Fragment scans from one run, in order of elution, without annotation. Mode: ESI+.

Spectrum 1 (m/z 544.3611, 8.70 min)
• 544.3634,100
• 227.2008,56
• 175.1317,12
• 280.2025,9
• 342.2129,9
• 279.6884,8
• 157.0901,8
• 227.0877,8
• 103.0398,8
• 198.1257,7
• 255.2374,7
• 399.3598,7
• 129.0777,7
• 413.3895,7
• 421.2374,7
• 184.1756,7
• 199.1688,7
• 461.1998,7
• 228.2074,6
• 244.1731,6
• 117.0885,6
• 171.1400,6
• 113.0595,6
• 230.0564,6
• 486.2961,6
• 81.0330,5
• 228.1620,5
• 256.2336,5
• 541.4088,5
• 273.2251,5
• 359.2761,5
• 429.2903,5
• 542.5539,5
• 89.0567,4

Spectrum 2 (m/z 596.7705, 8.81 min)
• 117.0928,100
• 87.0457,93
• 233.1743,80
• 175.1319,74
• 117.0579,70
• 593.6073,58
• 311.3140,55
• 227.1970,47
• 594.6122,39
• 309.3262,34
• 81.0316,31
• 101.0976,30
• 310.3135,26
• 330.1864,26
• 115.0768,24
• 543.8639,24
• 177.1109,22
• 245.2356,22
• 246.1234,22
• 317.7075,22
• 86.0613,21
• 160.1213,21
• 291.1872,21
• 133.0883,20
• 255.2277,20
• 312.3105,20
• 389.2401,20
• 173.1928,19
• 215.1310,19
• 229.9287,19
• 387.2621,19
• 520.0189,18
• 581.4315,18
• 125.1316,18
• 173.0887,18
• 302.8906,18

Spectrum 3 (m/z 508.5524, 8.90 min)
• 508.5468,100
• 227.2025,22
• 284.2938,17
• 505.3392,12
• 109.1029,7
• 134.0964,7
• 98.9819,6
• 239.1465,6
• 256.2619,6
• 282.2794,6
• 425.2087,5
• 311.2909,5
• 417.3315,5
• 156.9727,5
• 255.2528,5
• 205.1088,5
• 255.2267,5
• 155.1773,5
• 157.1220,4
• 312.2758,4
• 467.0468,4
• 505.7521,4
• 506.3483,4
• 203.1020,3
• 393.3928,3

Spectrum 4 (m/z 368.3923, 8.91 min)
• 368.3885,100
• 366.3730,17
• 350.3485,9
• 237.1910,8
• 334.2173,8
• 121.1015,8
• 117.0946,7
• 131.0858,6
• 234.2278,5

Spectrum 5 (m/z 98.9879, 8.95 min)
• 98.9848,100
• 80.9728,6

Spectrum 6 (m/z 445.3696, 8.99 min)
• 445.3706,100
• 443.3426,85
• 139.0781,61
• 219.1352,35
• 111.1148,33
• 109.0990,31
• 163.1476,27
• 320.2305,27
• 418.3708,27
• 386.3499,26
• 227.1974,26
• 93.0720,24
• 307.3017,22
• 114.1336,20
• 175.1310,20
• 133.0638,18
• 83.0867,18
• 289.2999,18
• 165.1591,17
• 171.1153,17
• 203.1383,17
• 203.1008,16
• 218.1202,16
• 225.1879,16
• 289.2787,16
• 399.2421,16
• 204.1778,16
• 399.1886,16
• 429.0986,16
• 181.0873,15
• 371.3341,15
• 123.0789,14
• 283.1754,14
• 403.8770,14
• 188.1001,14
• 204.0161,14

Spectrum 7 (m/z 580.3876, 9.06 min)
• 580.3934,100
• 255.2320,56
• 227.2012,47
• 117.0921,35
• 175.1378,29
• 324.2961,19
• 282.2826,17
• 577.9161,15
• 228.2015,15
• 215.1534,14
• 280.2686,13
• 577.4001,12
• 234.1631,12
• 578.4133,12
• 233.1727,12
• 137.1080,11
• 283.2639,10
• 225.0574,9
• 176.1343,8
• 191.1795,8
• 133.0870,8
• 228.8931,8
• 253.2267,8
• 296.2523,8
• 563.3788,8
• 291.2182,7
• 323.3097,7
• 124.9370,7
• 186.1236,7
• 298.9815,7
• 317.1817,7
• 81.0291,7

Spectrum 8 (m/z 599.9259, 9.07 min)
• 227.2046,100
• 599.9299,41
• 597.4401,31
• 255.2277,25
• 228.2038,23
• 87.0451,23
• 175.1344,20
• 596.4850,18
• 212.9961,13
• 243.8755,13
• 298.2702,12
• 171.1331,12
• 282.2772,12
• 137.1239,11
• 481.4446,11
• 193.1169,10
• 194.9973,10
• 591.4093,10
• 177.1170,10
• 200.1216,10
• 145.0855,10
• 180.9803,10
• 211.0211,10
• 313.2021,10
• 377.2015,10
• 477.4140,10
• 135.1157,9
• 189.1277,9
• 195.1194,9
• 204.1298,9
• 132.0995,9
• 251.1632,9
• 433.3572,9
• 561.3595,9
• 596.8821,9
• 103.0715,8

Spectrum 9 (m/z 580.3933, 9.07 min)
• 580.3851,100
• 227.1992,28
• 117.0912,18
• 255.2393,17
• 256.2307,12
• 311.3007,8
• 324.2910,8
• 101.0609,8
• 327.2137,7
• 190.1213,7
• 276.2044,7
• 578.4029,7
• 310.3078,6
• 578.8879,6
• 561.4698,5
• 564.5726,5
• 297.2973,5
• 227.1433,5
• 273.1769,5
• 576.3711,5
• 91.0551,4
• 228.2028,4
• 181.1669,4
• 328.2180,4
• 349.2326,4
• 506.4483,4
• 176.1356,4
• 257.2388,4
• 104.0805,4
• 546.2656,4
• 210.2383,4
• 282.2826,4

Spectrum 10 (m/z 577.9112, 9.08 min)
• 227.2016,100
• 117.0911,65
• 575.3819,65
• 310.3134,64
• 255.2282,57
• 186.1214,49
• 146.1125,43
• 175.1322,42
• 233.1737,42
• 313.1886,32
• 215.1547,31
• 153.1300,30
• 273.1901,29
• 282.2881,28
• 576.3741,27
• 215.1437,26
• 87.0450,26
• 167.1379,26
• 292.2230,25
• 157.1344,23
• 117.1283,23
• 333.0901,22
• 176.1361,20
• 216.1489,20
• 115.0734,20
• 234.1694,20
• 263.0997,20
• 283.2604,19
• 463.3991,19
• 539.3605,19
• 137.1091,19
• 114.0968,18
• 243.0816,17
• 287.1364,17
• 81.0712,17
• 389.2857,17

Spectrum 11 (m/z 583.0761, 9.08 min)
• 580.3859,100
• 580.8885,88
• 581.3927,37
• 117.0933,23
• 186.1264,21
• 227.2011,21
• 299.3113,14
• 580.4722,12
• 89.0634,12
• 233.1786,11
• 285.3025,11
• 266.2808,10
• 525.8470,10
• 115.0637,9
• 231.1152,9
• 457.3236,9
• 580.2280,9
• 184.9312,9
• 215.1496,9
• 267.1700,9
• 284.2874,9
• 463.3304,9
• 535.5156,8
• 565.5381,8
• 137.1084,8
• 525.3960,8
• 125.9655,8
• 325.2979,8
• 212.1484,8
• 561.5632,8
• 121.1009,7
• 232.1296,7
• 312.2956,7
• 548.5559,7
• 581.3394,7
• 302.2738,7

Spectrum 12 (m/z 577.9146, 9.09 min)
• 117.0916,100
• 575.4301,86
• 233.1737,49
• 577.9177,35
• 575.3828,34
• 157.1237,31
• 186.1275,30
• 227.2002,29
• 561.3641,29
• 279.2492,27
• 310.3157,27
• 291.2160,22
• 296.2558,22
• 81.0311,21
• 215.1284,21
• 324.2741,20
• 372.2578,20
• 146.1111,19
• 322.2752,19
• 125.0958,18
• 175.1349,18
• 185.1360,18
• 245.0896,18
• 283.2596,18
• 389.2575,18
• 329.0425,17
• 576.3774,17
• 224.1688,16
• 244.1614,16
• 297.2661,16
• 166.1657,15
• 108.0861,15
• 410.1774,15
• 465.3403,15
• 418.2838,14

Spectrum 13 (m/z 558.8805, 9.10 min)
• 124.0892,100
• 227.2009,50
• 117.0935,28
• 87.0465,27
• 203.1310,26
• 558.8787,22
• 125.0910,21
• 543.4249,18
• 404.2798,17
• 468.7831,17
• 556.5455,17
• 116.0781,15
• 255.2578,14
• 124.0406,14
• 515.3267,13
• 99.0846,12
• 256.2457,12
• 89.0507,12
• 255.2322,12
• 542.4948,12
• 204.8914,11
• 556.4455,11
• 125.0744,10
• 191.1814,10
• 367.3540,10
• 233.1676,9
• 555.4197,9
• 540.4434,9
• 175.1509,8
• 264.2671,8
• 269.2701,8
• 555.5410,8
• 195.0805,8
• 259.9762,8
• 175.1314,8
• 321.2779,8

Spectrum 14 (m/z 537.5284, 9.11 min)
• 282.2787,100
• 537.5322,45
• 227.2031,24
• 255.2300,13
• 165.0481,11
• 281.2939,11
• 198.9073,10
• 125.1353,9
• 227.2384,8
• 475.5183,8
• 197.0838,8
• 329.0705,8
• 145.0905,8
• 284.2749,8
• 167.1422,7
• 171.1444,7
• 240.2709,7
• 160.1137,6
• 161.1342,6
• 281.0524,6
• 415.2836,6
• 87.0443,6
• 106.0665,6
• 284.9981,6
• 355.0797,6
• 371.0919,6
• 435.3959,6
• 228.2077,6
• 331.3297,6
• 534.5615,6
• 269.3021,5
• 509.3969,5
• 535.4871,5
• 301.2828,5
• 519.4587,5
• 491.2510,5

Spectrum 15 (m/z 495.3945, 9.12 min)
• 98.9846,100
• 267.1751,38
• 435.3596,21
• 436.3634,10
• 100.9883,7
• 116.9943,5
• 267.0919,4

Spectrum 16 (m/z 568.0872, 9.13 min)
• 310.3124,100
• 282.2803,91
• 565.5674,56
• 566.5699,33
• 311.3147,25
• 283.2841,21
• 299.3094,18
• 309.3268,15
• 327.3381,14
• 281.2967,14
• 328.3442,10
• 117.0917,10
• 175.1337,9
• 312.3209,6
• 300.3114,6

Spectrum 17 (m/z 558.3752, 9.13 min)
• 124.0880,100
• 558.3740,49
• 227.2017,33
• 255.2348,21
• 117.0905,15
• 159.1481,14
• 264.2708,14
• 319.1828,12
• 256.2292,12
• 456.1551,11
• 123.8573,11
• 227.1476,10
• 267.1703,10
• 228.2048,10
• 537.4844,10
• 555.4330,10
• 248.0363,9
• 93.9920,8
• 118.0949,8
• 457.2664,8
• 248.2424,7
• 273.2216,7
• 175.1355,7
• 515.2612,7
• 221.1429,7
• 543.4080,7
• 125.0671,6
• 251.1792,6
• 311.2817,6
• 524.0016,6
• 536.9698,6
• 542.4808,6
• 98.9832,5
• 267.2700,5
• 473.2633,5
• 525.6350,5

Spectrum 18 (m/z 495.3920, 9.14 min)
• 98.9855,100
• 435.3662,13
• 267.1769,11
• 283.1758,5
• 268.1775,4

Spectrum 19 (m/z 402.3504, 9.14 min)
• 402.3460,100
• 137.0598,36
• 138.0657,26
• 311.2939,18
• 177.0936,14
• 203.1567,13
• 136.0531,9
• 236.1853,9
• 232.1836,9
• 355.2060,8
• 137.1195,7
• 125.1314,7
• 261.1831,7
• 150.0815,7
• 328.1997,6
• 173.0962,6
• 117.0663,5
• 144.0555,5
• 235.1537,5
• 356.3492,5
• 327.2193,5
• 96.0910,4
• 151.0881,4
• 192.0999,4
• 195.0967,4
• 356.2091,4
• 400.3728,4
• 235.0518,4
• 383.3303,4
• 399.3698,4

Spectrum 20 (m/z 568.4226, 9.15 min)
• 310.3122,100
• 282.2809,90
• 565.5648,81
• 566.5705,40
• 327.3392,26
• 283.2846,23
• 311.3142,23
• 299.3064,18
• 309.3257,12
• 281.2963,11
• 117.0934,10
• 300.3102,9
• 175.1352,8

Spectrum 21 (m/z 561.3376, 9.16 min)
• 282.2793,100
• 310.3117,85
• 559.3823,38
• 367.3645,23
• 309.3278,21
• 558.3771,21
• 558.8908,20
• 124.0849,19
• 125.0950,12
• 368.3639,10
• 311.2925,9
• 163.0430,8
• 133.0765,7
• 216.8663,7
• 281.2948,7
• 299.3061,7
• 175.1342,6
• 290.9132,6
• 323.2582,5
• 117.0878,5
• 282.2143,5
• 310.2411,4

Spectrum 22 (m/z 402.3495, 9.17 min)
• 402.3492,100
• 137.0609,50
• 177.0915,27
• 138.0684,14
• 191.1107,12
• 400.3762,11
• 123.0453,6
• 311.3026,6
• 359.2982,5
• 149.0611,5
• 153.9696,5
• 107.0481,5
• 197.2210,4
• 163.0718,4
• 95.0863,4
• 175.1111,4
• 399.3271,4
• 399.4734,4
• 79.0555,3
• 97.0973,3
• 121.0664,3
• 205.1478,3
• 83.0741,3
• 149.0885,3
• 382.3348,3
• 263.1499,3
• 164.0505,3
• 137.1313,3
• 192.1169,3
• 400.3203,2
• 400.2295,2

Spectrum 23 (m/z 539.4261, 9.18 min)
• 282.2825,100
• 539.4294,97
• 537.5291,59
• 87.0455,36
• 536.8644,27
• 536.3648,24
• 536.5737,23
• 537.2526,22
• 537.5806,20
• 355.0667,17
• 299.3113,15
• 533.1624,14
• 499.6846,13
• 207.1402,12
• 270.2841,12
• 255.2448,11
• 226.0470,10
• 252.0790,9
• 284.2939,9
• 184.9077,8
• 175.1315,8
• 369.3666,8
• 371.1584,8
• 115.0795,7
• 227.1973,7
• 506.4983,7
• 415.0358,7
• 167.0802,7
• 261.1391,7
• 131.0860,6
• 203.1306,6
• 524.5165,6
• 89.0628,6
• 285.0039,6
• 537.3879,6
• 256.2621,6

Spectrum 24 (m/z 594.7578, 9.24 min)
• 117.0926,100
• 310.3091,56
• 186.1274,54
• 175.1347,47
• 87.0469,37
• 227.2017,35
• 244.1699,27
• 215.1414,25
• 311.2981,23
• 101.0924,20
• 185.1199,20
• 236.2407,18
• 291.2127,17
• 255.2317,16
• 76.0737,16
• 108.0877,13
• 576.5583,13
• 433.3191,12
• 217.1003,12
• 231.0672,12
• 85.0637,11
• 157.1329,11
• 234.1835,11
• 192.1077,11
• 230.9296,11
• 203.1036,11
• 371.2447,11
• 580.7340,11
• 115.0752,10
• 224.2368,10
• 293.2220,10
• 81.0311,9
• 133.0871,9
• 141.1232,9
• 257.9200,9
• 214.1367,9

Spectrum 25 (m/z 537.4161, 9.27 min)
• 537.4140,100
• 282.2817,54
• 299.3052,17
• 283.2834,15
• 87.0440,14
• 284.3042,11
• 255.2270,9
• 267.1699,6
• 198.9091,6
• 479.3285,6
• 171.1307,5
• 121.1021,5
• 281.2748,5
• 189.0659,5
• 312.2604,5
• 535.3219,5
• 252.0582,4
• 282.1780,4
• 258.9890,4
• 283.1588,4
• 341.2682,4
• 379.3198,4
• 133.0869,4
• 200.9115,4
• 300.3345,4
• 235.1011,4
• 469.3476,4
• 200.1330,4
• 250.9686,4
• 535.4026,3
• 281.2983,3
• 431.3536,3
• 200.0243,3
• 535.4822,3
• 282.6887,3
• 520.5189,3

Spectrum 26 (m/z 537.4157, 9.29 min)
• 537.4106,100
• 282.2775,46
• 283.2848,11
• 534.3558,9
• 198.9050,8
• 299.3030,8
• 101.0719,7
• 255.2180,7
• 281.3044,6
• 535.3526,6
• 245.2264,5
• 534.3994,5
• 300.3030,5
• 408.7991,5
• 331.0889,5
• 499.2573,5
• 124.8856,4
• 251.0471,4
• 436.3706,4
• 216.9192,4
• 263.0121,4
• 281.9337,4
• 238.0450,4
• 261.1700,4
• 107.0878,4
• 238.2542,4
• 241.2512,4
• 85.1019,4
• 87.0336,4
• 113.0946,4
• 191.1762,4
• 257.1906,4
• 299.0744,4
• 307.0440,4
• 465.1310,4
• 198.8698,3

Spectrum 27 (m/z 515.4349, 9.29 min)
• 227.2011,100
• 199.1683,26
• 173.1496,14
• 228.2073,12
• 283.2664,12
• 415.9938,11
• 98.9853,11
• 255.2309,9
• 261.1633,9
• 115.0748,9
• 229.2167,9
• 314.2014,8
• 368.3531,8
• 121.1025,8
• 437.2116,8
• 281.2923,7
• 467.3872,7
• 194.0032,7
• 157.1212,6
• 513.5033,6

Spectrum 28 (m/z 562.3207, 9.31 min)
• 310.3101,100
• 282.2823,96
• 559.3760,57
• 309.3294,27
• 560.3912,22
• 281.2941,20
• 124.0843,17
• 311.3145,12
• 544.4997,12
• 283.2612,11
• 299.3032,9
• 559.5323,9
• 125.0926,9
• 227.2004,8
• 515.3201,8
• 144.1082,8
• 133.0859,8
• 503.3200,8
• 559.0959,7
• 560.5170,7
• 231.1637,7
• 233.1783,7
• 245.1550,7
• 328.3443,7
• 273.1039,7
• 366.3878,6
• 313.3172,6
• 457.2809,6
• 228.2009,6
• 300.3133,6
• 443.2242,5
• 355.7602,5
• 415.2303,5
• 419.2277,5
• 309.2640,5
• 560.3398,5

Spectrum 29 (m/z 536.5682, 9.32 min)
• 282.2800,100
• 283.2857,28
• 299.3073,28
• 98.9867,18
• 533.3709,18
• 87.0457,17
• 227.2019,9
• 284.3085,9
• 534.2809,8
• 281.3086,8
• 79.0553,8
• 256.2361,8
• 470.3327,8
• 165.1591,7
• 480.5255,7
• 501.3077,7
• 364.1692,6
• 482.0544,6
• 175.1333,6
• 499.2527,6
• 198.9139,6
• 533.5518,6
• 255.2248,5
• 82.0633,5
• 300.3068,5
• 517.2556,5
• 534.3833,5

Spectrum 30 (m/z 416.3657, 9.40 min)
• 416.3646,100
• 151.0765,87
• 191.1060,28
• 177.0915,22
• 152.0811,17
• 150.0668,11
• 123.0810,8
• 161.0996,8
• 205.1215,7
• 207.1344,7
• 206.1277,6
• 192.1090,6
• 202.1384,5
• 99.8873,5
• 185.1071,4
• 275.1956,4
• 276.2790,4

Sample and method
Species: Homo sapiens
Mass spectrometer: maXis
Study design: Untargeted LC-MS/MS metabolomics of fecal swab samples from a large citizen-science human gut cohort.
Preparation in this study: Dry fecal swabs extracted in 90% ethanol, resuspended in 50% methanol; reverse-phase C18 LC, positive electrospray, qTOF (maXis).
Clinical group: unhealthy (not otherwise specified)
Material: feces
Extract: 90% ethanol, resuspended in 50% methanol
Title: AmericanGut3K dataset
